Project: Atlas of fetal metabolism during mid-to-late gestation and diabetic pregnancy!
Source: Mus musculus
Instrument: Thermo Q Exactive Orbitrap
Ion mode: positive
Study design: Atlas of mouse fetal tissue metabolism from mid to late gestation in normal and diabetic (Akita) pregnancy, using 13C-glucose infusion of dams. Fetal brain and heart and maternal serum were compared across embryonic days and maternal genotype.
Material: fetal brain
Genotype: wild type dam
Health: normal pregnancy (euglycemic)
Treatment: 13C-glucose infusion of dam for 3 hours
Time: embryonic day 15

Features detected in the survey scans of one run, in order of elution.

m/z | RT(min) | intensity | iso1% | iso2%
299.1594 | 0.30 | 4.0e3 | - | -
164.1360 | 0.30 | 3.9e3 | - | -
161.1169 | 0.35 | 4.2e3 | - | -
154.9899 | 0.40 | 3.1e4 | - | -
262.1233 | 0.40 | 7.0e3 | - | -
225.1954 | 0.40 | 4.6e3 | - | -
175.1074 | 0.40 | 3.7e3 | - | -
423.2476 | 0.52 | 5.6e3 | - | -
173.1362 | 0.52 | 4.3e3 | - | -
89.0713 | 0.52 | 4.0e3 | - | -
174.1486 | 0.58 | 4.6e3 | - | -
177.1483 | 0.58 | 4.5e3 | - | -
171.1202 | 0.69 | 6.8e3 | - | -
245.2103 | 0.69 | 4.1e3 | - | -
116.1070 | 0.69 | 3.9e3 | - | -
212.0110 | 0.75 | 4.9e4 | - | -
359.1210 | 0.75 | 4.3e3 | - | -
212.1308 | 0.80 | 4.5e4 | - | -
147.1125 | 0.80 | 4.3e3 | - | -
185.1281 | 0.80 | 3.8e3 | - | -
212.0626 | 0.86 | 5.6e4 | - | -
234.1707 | 0.86 | 5.5e3 | - | -
251.1268 | 0.92 | 4.5e3 | - | -
321.9127 | 0.92 | 4.1e3 | - | -
104.0672 | 0.98 | 4.7e3 | - | -
253.1468 | 0.98 | 4.3e3 | - | -
247.2262 | 0.98 | 4.0e3 | - | -
212.0733 | 1.03 | 1.4e4 | - | -
104.0434 | 1.03 | 5.5e3 | - | -
309.1799 | 1.03 | 4.3e3 | - | -
225.1955 | 1.03 | 4.2e3 | - | -
231.1585 | 1.03 | 3.9e3 | - | -
239.1484 | 1.09 | 5.3e3 | - | -
234.0374 | 1.09 | 4.7e3 | - | -
215.1384 | 1.09 | 4.1e3 | - | -
227.1633 | 1.09 | 3.9e3 | - | -
210.0718 | 1.09 | 3.9e3 | - | -
218.1100 | 1.09 | 3.6e3 | - | -
212.1791 | 1.15 | 4.2e4 | - | -
154.9899 | 1.15 | 2.8e4 | - | -
196.0164 | 1.15 | 1.2e4 | - | -
212.0481 | 1.15 | 8.2e3 | - | -
135.1166 | 1.15 | 5.0e3 | - | -
216.1953 | 1.15 | 3.9e3 | - | -
171.1732 | 1.20 | 8.7e3 | - | -
224.0908 | 1.20 | 4.7e3 | - | -
239.1280 | 1.20 | 4.4e3 | - | -
478.0271 | 1.20 | 4.3e3 | - | -
315.1574 | 1.26 | 1.5e5 | - | -
212.0130 | 1.32 | 8.3e4 | - | -
810.5267 | 1.37 | 1.8e5 | - | -
808.5130 | 1.42 | 2.2e5 | - | -
657.4017 | 1.42 | 2.2e5 | - | -
834.5265 | 1.42 | 1.9e5 | - | -
840.5730 | 1.42 | 1.4e5 | - | -
383.2167 | 1.42 | 8.9e4 | - | -
858.5977 | 1.47 | 2.2e5 | 67 | -
72.7028 | 1.47 | 2.1e5 | - | -
81.6180 | 1.47 | 1.8e5 | - | -
856.5788 | 1.47 | 1.7e5 | - | -
90.1773 | 1.47 | 1.5e5 | - | -
758.4964 | 1.47 | 1.5e5 | - | -
752.5195 | 1.47 | 1.4e5 | - | -
92.5085 | 1.47 | 1.3e5 | - | -
78.3910 | 1.52 | 2.2e5 | - | -
716.5560 | 1.52 | 2.2e5 | - | -
676.4896 | 1.52 | 2.1e5 | - | -
532.3835 | 1.52 | 2.1e5 | - | -
794.5665 | 1.52 | 2.1e5 | - | -
540.4459 | 1.52 | 2.1e5 | - | -
348.3099 | 1.52 | 1.9e5 | - | -
760.0222 | 1.52 | 1.8e5 | - | -
738.5041 | 1.52 | 1.7e5 | - | -
294.8604 | 1.52 | 1.7e5 | - | -
149.0231 | 1.52 | 1.5e5 | - | -
424.3621 | 1.52 | 1.5e5 | - | -
741.5844 | 1.52 | 1.5e5 | - | -
452.3210 | 1.52 | 1.5e5 | - | -
184.0654 | 1.52 | 1.4e5 | - | -
820.6175 | 1.52 | 1.3e5 | - | -
87.1742 | 1.52 | 1.3e5 | - | -
183.1367 | 1.52 | 1.3e5 | - | -
87.2867 | 1.52 | 1.2e5 | - | -
621.3087 | 1.52 | 1.1e5 | - | -
81.7284 | 1.52 | 1.1e5 | - | -
433.3306 | 1.52 | 1.1e5 | - | -
355.3677 | 1.52 | 1.1e5 | - | -
628.1925 | 1.52 | 9.6e4 | - | -
359.3147 | 1.56 | 2.2e5 | - | -
862.6290 | 1.56 | 2.2e5 | 56 | -
760.5110 | 1.56 | 2.2e5 | 47 | 79
711.5518 | 1.56 | 2.1e5 | - | -
282.3469 | 1.56 | 2.0e5 | - | -
391.2835 | 1.56 | 1.9e5 | - | -
280.3130 | 1.56 | 1.9e5 | - | -
247.2416 | 1.56 | 1.9e5 | - | -
733.0676 | 1.56 | 1.8e5 | - | -
732.7602 | 1.56 | 1.7e5 | - | -
320.3152 | 1.56 | 1.6e5 | - | -
312.3252 | 1.56 | 1.5e5 | - | -
700.4898 | 1.56 | 1.5e5 | - | -
468.3885 | 1.56 | 1.5e5 | - | -
71.0852 | 1.56 | 1.3e5 | - | -
379.2470 | 1.56 | 1.1e5 | - | -
84.1722 | 1.56 | 1.1e5 | - | -
776.5796 | 1.62 | 2.2e5 | - | -
198.1849 | 1.62 | 2.1e5 | - | -
199.1689 | 1.62 | 2.0e5 | - | -
712.5551 | 1.62 | 2.0e5 | - | -
741.5243 | 1.62 | 1.9e5 | - | -
752.5548 | 1.62 | 1.8e5 | - | -
400.2432 | 1.62 | 1.8e5 | - | -
356.2784 | 1.62 | 1.7e5 | - | -
732.3252 | 1.62 | 1.6e5 | - | -
563.1931 | 1.62 | 1.5e5 | - | -
790.5713 | 1.62 | 1.4e5 | - | -
336.3101 | 1.62 | 1.3e5 | - | -
430.2023 | 1.62 | 1.2e5 | - | -
83.0850 | 1.62 | 1.1e5 | - | -
280.3853 | 1.67 | 2.2e5 | - | -
316.2112 | 1.67 | 2.2e5 | - | -
323.3048 | 1.67 | 2.0e5 | - | -
701.5576 | 1.67 | 2.0e5 | - | -
267.1221 | 1.67 | 2.0e5 | - | -
272.1850 | 1.67 | 1.9e5 | - | -
315.1219 | 1.67 | 1.8e5 | - | -
593.5962 | 1.67 | 1.6e5 | - | -
301.3205 | 1.67 | 1.5e5 | - | -
208.1904 | 1.67 | 1.1e5 | - | -
207.1588 | 1.72 | 2.3e5 | - | -
282.3037 | 1.72 | 2.2e5 | - | -
481.4715 | 1.72 | 2.0e5 | - | -
158.1536 | 1.72 | 2.0e5 | - | -
273.2896 | 1.72 | 1.8e5 | - | -
245.2260 | 1.72 | 1.8e5 | - | -
307.2371 | 1.72 | 1.8e5 | - | -
184.1693 | 1.72 | 1.3e5 | - | -
308.2213 | 1.72 | 1.1e5 | - | -
332.2787 | 1.72 | 1.1e5 | - | -
331.2835 | 1.72 | 1.0e5 | - | -
432.2370 | 1.72 | 9.0e4 | - | -
149.0594 | 1.77 | 2.2e5 | - | -
107.0704 | 1.77 | 2.0e5 | - | -
251.1848 | 1.77 | 1.9e5 | - | -
480.3078 | 1.77 | 1.5e5 | - | -
172.1692 | 1.77 | 1.5e5 | - | -
438.2970 | 1.77 | 1.4e5 | - | -
424.3412 | 1.77 | 1.3e5 | - | -
397.3131 | 1.77 | 1.1e5 | - | -
224.1851 | 1.77 | 1.1e5 | - | -
309.2260 | 1.77 | 1.0e5 | - | -
314.1461 | 1.77 | 9.7e4 | - | -
262.2007 | 1.81 | 1.9e5 | - | -
370.2943 | 1.81 | 1.8e5 | - | -
266.2052 | 1.81 | 1.5e5 | - | -
109.1013 | 1.81 | 1.5e5 | - | -
365.3003 | 1.81 | 1.4e5 | - | -
480.3440 | 1.81 | 1.3e5 | - | -
169.1220 | 1.81 | 1.3e5 | - | -
215.1273 | 1.81 | 1.2e5 | - | -
195.1376 | 1.81 | 1.1e5 | - | -
568.3384 | 1.81 | 1.1e5 | - | -
262.1644 | 1.81 | 9.3e4 | - | -
246.1695 | 1.81 | 9.1e4 | - | -
330.1694 | 1.81 | 8.3e4 | - | -
193.1431 | 1.86 | 2.0e5 | - | -
272.2577 | 1.86 | 1.5e5 | - | -
183.1013 | 1.86 | 1.4e5 | - | -
224.1641 | 1.86 | 1.3e5 | - | -
545.3420 | 1.86 | 1.3e5 | - | -
243.1588 | 1.86 | 1.1e5 | - | -
432.2791 | 1.86 | 1.1e5 | - | -
199.1324 | 1.86 | 9.2e4 | - | -
343.2946 | 1.91 | 2.2e5 | - | -
188.1643 | 1.91 | 1.9e5 | - | -
244.2267 | 1.91 | 1.7e5 | - | -
292.2111 | 1.91 | 1.5e5 | - | -
416.3360 | 1.91 | 1.3e5 | - | -
218.1382 | 1.96 | 1.7e5 | - | -
246.2422 | 1.96 | 1.4e5 | - | -
196.0965 | 1.96 | 1.4e5 | - | -
158.1173 | 1.96 | 1.3e5 | - | -
198.1486 | 1.96 | 1.1e5 | - | -
117.0910 | 1.96 | 7.2e4 | - | -
213.1594 | 1.96 | 5.8e4 | - | -
202.1565 | 2.01 | 2.2e5 | - | -
142.1224 | 2.01 | 2.0e5 | - | -
139.1115 | 2.01 | 1.9e5 | - | -
228.1226 | 2.01 | 1.7e5 | - | -
153.0907 | 2.01 | 1.6e5 | - | -
186.1121 | 2.01 | 1.5e5 | - | -
216.1592 | 2.01 | 1.5e5 | - | -
242.1746 | 2.01 | 1.5e5 | - | -
171.1015 | 2.01 | 1.5e5 | - | -
240.1420 | 2.01 | 1.4e5 | - | -
172.0966 | 2.01 | 1.2e5 | - | -
121.1011 | 2.01 | 1.1e5 | - | -
204.0687 | 2.01 | 1.0e5 | - | -
203.1386 | 2.01 | 9.2e4 | - | -
257.1486 | 2.01 | 6.5e4 | - | -
